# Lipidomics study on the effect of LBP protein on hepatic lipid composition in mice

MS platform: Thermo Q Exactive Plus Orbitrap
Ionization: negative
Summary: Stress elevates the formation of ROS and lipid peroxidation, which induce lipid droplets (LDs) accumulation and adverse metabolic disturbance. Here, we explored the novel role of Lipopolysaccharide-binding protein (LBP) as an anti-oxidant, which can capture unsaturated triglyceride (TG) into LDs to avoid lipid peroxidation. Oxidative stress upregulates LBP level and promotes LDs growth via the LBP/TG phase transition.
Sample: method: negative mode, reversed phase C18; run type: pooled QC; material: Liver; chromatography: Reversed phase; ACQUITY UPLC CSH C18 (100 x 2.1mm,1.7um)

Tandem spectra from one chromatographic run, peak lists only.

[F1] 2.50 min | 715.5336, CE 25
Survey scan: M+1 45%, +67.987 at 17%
m=227.1977 i=1
m=279.2327 i=100
m=280.2365 i=6
m=715.5342 i=17

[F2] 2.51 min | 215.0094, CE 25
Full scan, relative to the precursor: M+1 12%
m=214.9609 i=1
m=215.0093 i=100
m=215.0479 i=1
m=215.0588 i=1
m=215.1280 i=1

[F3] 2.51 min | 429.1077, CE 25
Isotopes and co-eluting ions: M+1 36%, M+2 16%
m=75.9610 i=3
m=91.0209 i=100
m=93.0001 i=10
m=99.0079 i=4
m=108.8443 i=3
m=110.9405 i=3
m=116.9271 i=3
m=145.0284 i=3
m=228.9225 i=5
m=247.3083 i=3
m=301.2206 i=5
m=385.0460 i=12
m=413.0764 i=52
m=415.0564 i=17
m=429.1077 i=14

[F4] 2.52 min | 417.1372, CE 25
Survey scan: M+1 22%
m=99.9245 i=42
m=115.9195 i=100
m=116.9275 i=37
m=144.9120 i=10
m=151.0256 i=22
m=163.9013 i=9
m=165.0996 i=9
m=181.1956 i=9
m=301.2091 i=17
m=349.1262 i=19
m=381.1155 i=15
m=385.1496 i=11
m=399.1275 i=33
m=413.1090 i=19
m=417.1394 i=100

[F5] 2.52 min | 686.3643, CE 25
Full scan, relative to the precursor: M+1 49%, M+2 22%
m=99.9245 i=49
m=115.9199 i=25
m=116.9276 i=11
m=366.1272 i=11
m=384.1410 i=73
m=398.1183 i=16
m=399.1267 i=11
m=417.1390 i=25
m=686.3665 i=100

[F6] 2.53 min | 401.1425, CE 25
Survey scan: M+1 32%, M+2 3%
m=99.9247 i=100
m=100.9325 i=11
m=115.9196 i=57
m=116.9275 i=49
m=127.9561 i=2
m=142.9435 i=2
m=194.9750 i=2
m=212.9843 i=3
m=225.9922 i=1
m=227.0011 i=1
m=233.9973 i=2
m=235.0059 i=4
m=242.9975 i=1
m=252.0088 i=3
m=253.0170 i=8
m=266.0257 i=5
m=292.0406 i=3
m=293.0492 i=5
m=301.2033 i=1
m=301.2368 i=1
m=306.0556 i=2
m=314.0601 i=1
m=321.0804 i=1
m=332.0726 i=2
m=357.1517 i=3
m=365.1215 i=1
m=379.1042 i=1
m=383.1309 i=9
m=397.1109 i=13
m=401.1423 i=79

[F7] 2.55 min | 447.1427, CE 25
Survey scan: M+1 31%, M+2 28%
m=99.9244 i=73
m=100.9247 i=40
m=110.9491 i=22
m=115.9194 i=100
m=116.9192 i=23
m=144.9219 i=25
m=174.9543 i=91
m=227.0896 i=47
m=227.1137 i=24
m=242.9430 i=50
m=291.9135 i=18
m=301.2152 i=46
m=402.1461 i=52
m=436.4126 i=20

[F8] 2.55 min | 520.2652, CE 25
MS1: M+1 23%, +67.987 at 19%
m=124.9826 i=4
m=152.9952 i=5
m=168.0598 i=3
m=196.0377 i=10
m=224.0683 i=8
m=255.2323 i=100
m=295.2289 i=7
m=295.2637 i=80
m=301.2148 i=4
m=452.2779 i=98
m=462.3036 i=5
m=474.3056 i=4

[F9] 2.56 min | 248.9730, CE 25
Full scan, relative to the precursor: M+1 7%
m=112.9848 i=3
m=248.9731 i=100

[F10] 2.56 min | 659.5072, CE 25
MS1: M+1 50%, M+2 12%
m=101.9378 i=2
m=115.9196 i=2
m=117.0355 i=20
m=158.0888 i=2
m=168.0587 i=2
m=227.8352 i=2
m=227.8560 i=3
m=279.2329 i=72
m=279.2603 i=1
m=280.2373 i=4
m=301.2215 i=3
m=548.5976 i=2
m=575.1934 i=2
m=659.5071 i=100

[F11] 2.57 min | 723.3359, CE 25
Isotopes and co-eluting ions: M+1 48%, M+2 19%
m=100.9325 i=10
m=115.9197 i=100
m=129.9082 i=8
m=158.9748 i=79
m=383.0568 i=9
m=501.4162 i=9

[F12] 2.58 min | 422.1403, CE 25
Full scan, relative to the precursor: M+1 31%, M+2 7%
m=88.0836 i=5
m=99.9247 i=91
m=100.9323 i=11
m=115.9197 i=100
m=116.9275 i=21
m=120.8955 i=12
m=126.0695 i=5
m=142.9508 i=5
m=144.9225 i=29
m=149.0855 i=5
m=227.2898 i=13
m=301.2214 i=9
m=338.2682 i=7
m=377.1428 i=80
m=391.1242 i=6

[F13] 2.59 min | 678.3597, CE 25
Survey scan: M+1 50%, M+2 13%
m=99.9248 i=34
m=112.9842 i=3
m=115.9199 i=18
m=116.9276 i=25
m=230.1346 i=4
m=308.0686 i=3
m=359.1307 i=3
m=373.1098 i=4
m=377.1427 i=100
m=383.1290 i=5
m=391.1208 i=6
m=397.1074 i=4
m=401.1429 i=63
m=415.1199 i=4
m=565.9510 i=3

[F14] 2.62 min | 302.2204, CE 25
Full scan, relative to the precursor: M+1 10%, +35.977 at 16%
m=81.4670 i=7
m=132.6261 i=6
m=204.1865 i=6
m=218.2891 i=6
m=258.2313 i=22
m=302.2201 i=100

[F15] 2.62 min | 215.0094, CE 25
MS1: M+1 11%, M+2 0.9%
m=214.9607 i=1
m=215.0093 i=100
m=215.0483 i=1
m=215.0585 i=1
m=215.1279 i=1

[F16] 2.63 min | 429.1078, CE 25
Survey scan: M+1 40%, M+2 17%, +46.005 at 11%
m=91.0209 i=100
m=93.0002 i=10
m=301.2260 i=5
m=307.6953 i=2
m=385.0467 i=14
m=413.0764 i=48
m=415.0558 i=18
m=429.1062 i=15

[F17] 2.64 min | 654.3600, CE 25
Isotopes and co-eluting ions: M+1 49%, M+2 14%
m=99.9246 i=12
m=115.9196 i=7
m=116.9275 i=11
m=226.8668 i=2
m=301.2196 i=2
m=308.0723 i=2
m=359.1328 i=3
m=373.1098 i=3
m=377.1424 i=100
m=391.1209 i=7

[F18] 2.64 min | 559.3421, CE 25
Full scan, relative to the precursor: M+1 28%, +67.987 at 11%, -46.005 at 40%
m=246.2305 i=11
m=277.1224 i=100
m=283.2634 i=14
m=284.2679 i=16
m=509.3467 i=40

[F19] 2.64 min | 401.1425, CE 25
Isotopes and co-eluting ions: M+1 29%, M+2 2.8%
m=99.9247 i=100
m=100.9324 i=5
m=115.9196 i=58
m=116.9275 i=48
m=127.9558 i=2
m=132.9217 i=2
m=142.9433 i=2
m=147.0452 i=2
m=164.0708 i=7
m=165.0740 i=6
m=212.9857 i=4
m=227.0638 i=3
m=227.0901 i=4
m=235.0069 i=4
m=242.9943 i=2
m=252.0082 i=3
m=253.0166 i=9
m=266.0253 i=5
m=292.0408 i=4
m=293.0471 i=3
m=301.2034 i=3
m=301.2357 i=3
m=306.0541 i=3
m=314.0637 i=2
m=383.1319 i=8
m=397.1118 i=12
m=401.1428 i=87

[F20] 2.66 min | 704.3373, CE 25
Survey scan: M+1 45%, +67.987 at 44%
m=112.9846 i=100
m=117.8656 i=2
m=180.9715 i=9
m=212.8181 i=2
m=227.2452 i=4
m=283.2611 i=2
m=301.2275 i=4
m=335.7926 i=2
m=508.3434 i=2

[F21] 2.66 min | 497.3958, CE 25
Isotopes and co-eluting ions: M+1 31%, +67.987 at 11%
m=170.1181 i=100
m=280.2676 i=51
m=283.2641 i=48
m=298.9375 i=26
m=301.2232 i=62
m=358.2864 i=23
m=388.3624 i=26
m=441.7253 i=24
m=479.2783 i=32

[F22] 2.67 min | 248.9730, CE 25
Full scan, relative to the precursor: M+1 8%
m=112.9846 i=1
m=227.7508 i=1
m=248.9730 i=100

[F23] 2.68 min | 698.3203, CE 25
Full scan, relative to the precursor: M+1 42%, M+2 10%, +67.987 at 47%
m=118.9655 i=2
m=146.9603 i=25
m=174.9554 i=100
m=210.0758 i=2
m=281.1659 i=2
m=301.2207 i=4
m=305.2308 i=2

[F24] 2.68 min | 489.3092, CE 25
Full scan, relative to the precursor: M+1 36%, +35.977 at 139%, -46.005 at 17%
m=150.8457 i=3
m=151.0242 i=3
m=210.9471 i=3
m=228.9595 i=5
m=243.1136 i=19
m=269.2224 i=3
m=281.2472 i=16
m=283.1096 i=4
m=295.2639 i=20
m=301.2350 i=3
m=323.2615 i=4
m=342.2423 i=15
m=461.1797 i=8
m=489.3137 i=100

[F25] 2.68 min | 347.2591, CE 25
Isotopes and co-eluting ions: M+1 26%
m=227.8396 i=30
m=227.8613 i=27
m=261.9976 i=17
m=301.2110 i=24
m=347.2561 i=100

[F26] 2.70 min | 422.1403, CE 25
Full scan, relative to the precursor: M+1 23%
m=99.9248 i=89
m=100.9324 i=8
m=115.9196 i=100
m=116.9278 i=18
m=144.9234 i=35
m=214.0739 i=5
m=226.8494 i=20
m=301.1992 i=7
m=301.2325 i=10
m=377.1435 i=66
m=391.1242 i=9
m=394.7939 i=6

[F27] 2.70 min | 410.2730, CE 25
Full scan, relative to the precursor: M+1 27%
m=77.0062 i=3
m=103.9991 i=3
m=119.9255 i=3
m=148.0431 i=31
m=168.0628 i=4
m=206.1405 i=4
m=301.1953 i=7
m=301.2347 i=11
m=318.2810 i=5
m=326.2688 i=4
m=362.2703 i=14
m=399.7503 i=3
m=410.2764 i=100

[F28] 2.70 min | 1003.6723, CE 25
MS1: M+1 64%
m=113.8904 i=2
m=153.0387 i=1
m=180.1245 i=2
m=196.0371 i=2
m=214.0477 i=3
m=268.0466 i=1
m=283.2278 i=4
m=283.2640 i=100
m=283.3008 i=2
m=301.2289 i=4
m=478.2896 i=2
m=480.3094 i=76
m=480.3895 i=2
m=723.2400 i=2
m=910.5904 i=2
m=980.7849 i=2

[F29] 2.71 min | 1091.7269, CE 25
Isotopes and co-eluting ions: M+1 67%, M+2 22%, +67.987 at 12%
m=127.0814 i=1
m=224.0688 i=3
m=283.2641 i=37
m=508.3405 i=100
m=568.3623 i=8

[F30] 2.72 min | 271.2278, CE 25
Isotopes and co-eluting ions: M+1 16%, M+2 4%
m=225.2220 i=10
m=271.2277 i=100
